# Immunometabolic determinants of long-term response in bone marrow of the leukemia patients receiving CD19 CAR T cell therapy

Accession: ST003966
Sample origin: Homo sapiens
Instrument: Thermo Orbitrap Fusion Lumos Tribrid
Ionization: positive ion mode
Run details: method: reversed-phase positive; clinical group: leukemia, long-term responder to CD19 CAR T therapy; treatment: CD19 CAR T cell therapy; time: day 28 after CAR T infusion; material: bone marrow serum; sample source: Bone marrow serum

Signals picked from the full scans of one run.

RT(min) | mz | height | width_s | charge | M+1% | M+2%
10.06 | 981.7118 | 6.4e5 | 7 | - | - | -
10.07 | 151.0965 | 4.3e6 | 3 | - | - | -
10.07 | 195.1021 | 2.3e6 | 2 | - | - | -
10.07 | 194.6033 | 2.1e6 | 3 | - | - | -
10.07 | 247.2269 | 2.0e6 | 3 | - | - | -
10.07 | 207.0175 | 1.9e6 | 56 | - | - | -
10.07 | 396.3321 | 1.7e6 | 3 | - | - | -
10.07 | 329.2089 | 1.2e6 | 3 | - | - | -
10.07 | 668.4820 | 1.2e6 | 7 | - | - | -
10.07 | 784.5507 | 1.1e6 | 5 | 2 | 107 | -
10.07 | 133.0859 | 1.0e6 | 2 | - | - | -
10.07 | 379.3054 | 8.4e5 | 2 | - | - | -
10.07 | 269.2089 | 7.7e5 | 2 | - | - | -
10.07 | 592.7541 | 6.7e5 | 7 | - | - | -
10.07 | 348.1708 | 6.2e5 | 2 | - | - | -
10.07 | 347.1727 | 6.2e5 | 3 | - | - | -
10.07 | 394.1764 | 6.2e5 | 2 | - | - | -
10.08 | 355.2842 | 1.6e6 | 5 | - | - | -
10.08 | 600.4683 | 9.9e5 | 5 | - | - | -
10.08 | 574.8969 | 6.0e5 | 5 | - | - | -
10.08 | 311.1626 | 5.5e5 | 16 | - | - | -
10.09 | 936.6818 | 1.4e6 | 8 | 1 | 52 | -
10.09 | 575.2560 | 9.1e5 | 2 | - | - | -
10.10 | 667.4789 | 4.1e6 | 6 | 2 | 67 | -
10.10 | 477.3583 | 2.3e6 | 7 | 2 | 53 | -
10.10 | 380.1679 | 2.1e6 | 3 | 1 | 31 | -
10.10 | 362.1574 | 1.5e6 | 3 | - | - | -
10.10 | 112.5196 | 1.3e6 | 14 | - | - | -
10.10 | 350.1576 | 1.1e6 | 3 | - | - | -
10.10 | 563.9054 | 1.1e6 | 7 | 2 | 46 | -
10.10 | 468.8451 | 9.2e5 | 6 | - | - | -
10.10 | 253.1047 | 8.4e5 | 4 | - | - | -
10.10 | 419.2405 | 5.8e5 | 22 | - | - | -
10.11 | 762.5388 | 1.9e6 | 7 | 2 | 86 | -
10.11 | 101.0114 | 9.0e5 | 6 | - | - | -
10.11 | 577.7444 | 7.4e5 | 8 | 3 | 101 | -
10.11 | 269.2481 | 6.5e5 | 5 | - | - | -
10.12 | 746.5626 | 2.0e6 | 6 | 1 | 42 | -
10.12 | 286.9069 | 6.3e5 | 68 | - | - | -
10.12 | 529.0458 | 5.4e5 | 10 | - | - | -
